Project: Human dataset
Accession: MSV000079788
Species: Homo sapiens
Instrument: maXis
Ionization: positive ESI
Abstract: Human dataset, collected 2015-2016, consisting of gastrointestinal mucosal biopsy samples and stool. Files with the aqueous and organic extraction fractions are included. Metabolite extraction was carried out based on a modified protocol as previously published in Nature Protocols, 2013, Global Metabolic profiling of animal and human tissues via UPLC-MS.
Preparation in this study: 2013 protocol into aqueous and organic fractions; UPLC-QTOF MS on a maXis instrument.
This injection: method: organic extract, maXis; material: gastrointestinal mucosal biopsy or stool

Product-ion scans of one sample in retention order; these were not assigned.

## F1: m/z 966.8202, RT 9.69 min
393.032:74 525.109:151 581.166:616 582.169:217 583.173:46 637.221:919 638.224:404 639.226:103 659.200:999 660.203:327 661.206:100

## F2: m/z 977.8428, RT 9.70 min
581.185:70 637.242:123 638.245:42 659.223:999 660.225:333 661.228:70

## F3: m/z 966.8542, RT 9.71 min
95.077:75 327.199:85 331.182:91 393.043:109 394.042:95 525.127:127 581.184:593 582.188:244 583.191:154 637.242:721 638.247:226 643.233:201 659.221:999 659.309:84 660.226:460 661.228:98 661.347:94 953.086:100

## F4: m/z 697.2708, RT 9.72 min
393.046:68 581.186:144 582.188:59 637.241:77 659.222:999 660.225:200

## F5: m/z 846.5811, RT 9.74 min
135.110:79 184.063:999 249.241:77 260.042:77 265.321:84 320.087:87 323.312:79 352.264:162 382.728:78 397.349:123 462.963:75 539.184:81 643.312:82 659.566:224 660.581:132 661.579:762 662.582:464 663.583:336

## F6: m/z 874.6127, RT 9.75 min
109.095:138 109.114:89 127.957:101 184.064:498 185.063:106 227.147:104 241.992:88 247.230:104 248.225:109 265.239:101 363.047:91 410.215:101 425.373:102 687.594:295 688.597:167 689.611:999 690.613:558 691.616:177

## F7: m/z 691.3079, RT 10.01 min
149.095:59 159.965:77 170.959:69 184.077:125 185.073:70 205.166:68 243.021:69 247.165:68 355.280:61 363.313:59 394.872:60 443.191:59 475.379:59 484.848:65 618.379:66 657.459:59 659.596:60 691.311:999

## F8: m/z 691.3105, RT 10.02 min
155.016:74 184.072:199 214.041:70 264.258:71 273.124:73 279.152:89 310.304:80 331.383:75 354.273:81 364.283:71 417.342:81 439.129:74 465.291:73 489.731:75 540.000:105 602.277:75 668.020:71 691.313:999

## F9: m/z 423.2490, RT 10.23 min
140.995:282 158.994:501 167.038:399 169.030:351 170.994:833 172.988:557 173.009:987 174.990:676 181.051:345 184.985:405 185.008:662 187.024:347 189.005:999 191.016:413 198.999:579 199.024:364 341.196:423 359.208:288

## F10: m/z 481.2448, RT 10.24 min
109.106:100 154.979:93 166.982:103 170.011:93 189.124:95 221.024:125 235.054:176 239.975:115 246.929:97 295.150:124 341.303:148 363.059:98 366.034:95 375.219:95 396.809:97 418.247:103 425.182:171 481.244:999

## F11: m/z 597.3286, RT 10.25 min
168.109:82 174.026:74 184.073:153 189.108:70 207.044:76 248.201:70 249.192:70 251.091:75 254.070:152 293.156:146 294.157:86 304.276:72 336.206:87 346.289:78 427.818:77 428.299:73 595.358:110 597.327:999

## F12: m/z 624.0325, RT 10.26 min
393.968:50 477.987:58 540.004:144 558.014:46 622.028:999

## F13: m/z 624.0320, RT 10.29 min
477.988:43 540.005:120 558.015:42 622.029:999

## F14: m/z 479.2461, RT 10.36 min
112.081:101 113.091:87 125.000:145 140.065:85 143.030:108 165.156:95 184.065:156 184.086:102 203.048:128 268.172:99 304.135:122 319.131:92 328.207:87 350.273:99 387.081:98 395.309:87 436.474:92 479.247:999

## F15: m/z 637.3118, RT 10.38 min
147.109:143 165.022:559 166.026:132 184.064:216 239.075:131 241.052:150 264.259:104 297.111:234 337.008:104 353.171:999 354.172:229 393.065:119 474.239:125 525.196:288 581.251:210 582.260:156 583.256:110 637.310:452

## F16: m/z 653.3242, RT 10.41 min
161.032:86 184.068:130 225.058:50 227.078:171 335.035:70 335.235:55 337.185:70 353.179:86 367.197:101 368.205:65 447.159:69 467.356:48 541.208:66 597.264:147 598.260:69 599.268:48 637.322:82 653.322:999

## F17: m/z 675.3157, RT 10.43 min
120.046:48 138.059:52 184.070:89 184.103:61 193.089:57 200.138:51 210.987:47 221.080:47 263.961:48 327.167:48 341.119:47 347.177:55 407.186:86 528.182:50 536.295:47 619.255:99 620.256:54 675.317:999

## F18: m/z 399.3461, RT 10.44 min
99.947:208 115.964:709 117.963:482 131.975:346 133.974:261 138.951:250 158.982:226 184.073:999 220.947:202 245.943:197 247.934:224 264.267:522 265.268:280 292.924:261 312.065:210 337.984:341 355.954:317 375.959:325

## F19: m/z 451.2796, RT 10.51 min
114.089:82 157.100:75 159.124:105 179.971:92 184.070:106 203.008:78 212.045:101 224.046:87 233.978:79 236.233:114 257.998:82 282.269:75 313.267:105 335.299:87 341.229:102 355.186:78 427.835:88 451.280:999

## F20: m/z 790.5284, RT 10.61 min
124.994:43 184.066:999 185.069:86 186.067:40 267.256:40 341.291:40 603.509:49 605.527:507 605.590:44 606.532:145 607.536:56

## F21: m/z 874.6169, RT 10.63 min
99.058:112 128.109:97 184.066:836 192.082:103 264.263:123 265.245:125 339.275:177 352.271:273 353.276:120 425.380:100 633.560:107 687.601:127 688.602:252 689.614:999 690.622:598 691.623:253 695.190:97 872.647:102

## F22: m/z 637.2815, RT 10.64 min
147.110:35 159.074:52 184.066:17 215.134:35 239.039:27 253.182:26 271.193:21 287.131:18 295.097:48 296.102:19 339.160:25 369.169:31 393.074:17 449.131:315 450.136:90 581.223:131 582.225:66 637.282:999

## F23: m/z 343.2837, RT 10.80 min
95.074:86 97.946:89 105.030:84 109.102:101 121.841:92 124.999:241 163.083:90 184.071:999 185.075:99 193.153:75 226.869:90 229.157:84 231.174:93 243.235:86 254.825:89 256.274:87 264.268:421 265.269:149

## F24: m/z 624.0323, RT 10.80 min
477.988:44 540.005:121 558.015:41 622.029:999

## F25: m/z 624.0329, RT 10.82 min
477.987:63 540.005:127 558.016:44 622.029:999

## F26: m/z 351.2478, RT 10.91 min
107.085:56 125.001:138 147.111:49 148.087:116 152.878:49 154.171:68 180.136:50 184.073:999 185.076:130 186.072:100 208.204:67 230.136:102 264.268:478 264.302:63 265.271:90 269.924:51 272.162:65 294.188:53

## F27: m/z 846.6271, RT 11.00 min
184.074:999 185.076:167 247.245:82 265.255:117 339.290:115 352.283:67 353.289:75 397.369:69 398.378:71 432.816:67 477.334:68 659.604:370 660.598:152 661.616:818 662.619:455 662.707:90 663.629:135 844.674:83

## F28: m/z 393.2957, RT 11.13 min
59.011:102 149.022:999 150.026:161 155.034:95 159.007:88 165.168:111 167.036:92 173.009:132 174.990:142 177.011:116 179.036:91 184.073:81 189.007:105 197.039:83 198.992:87 255.072:87 349.184:107 393.300:209

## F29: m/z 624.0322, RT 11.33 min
477.986:57 540.005:136 558.014:46 622.028:999

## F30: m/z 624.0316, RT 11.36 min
477.988:55 540.005:130 558.015:48 622.029:999
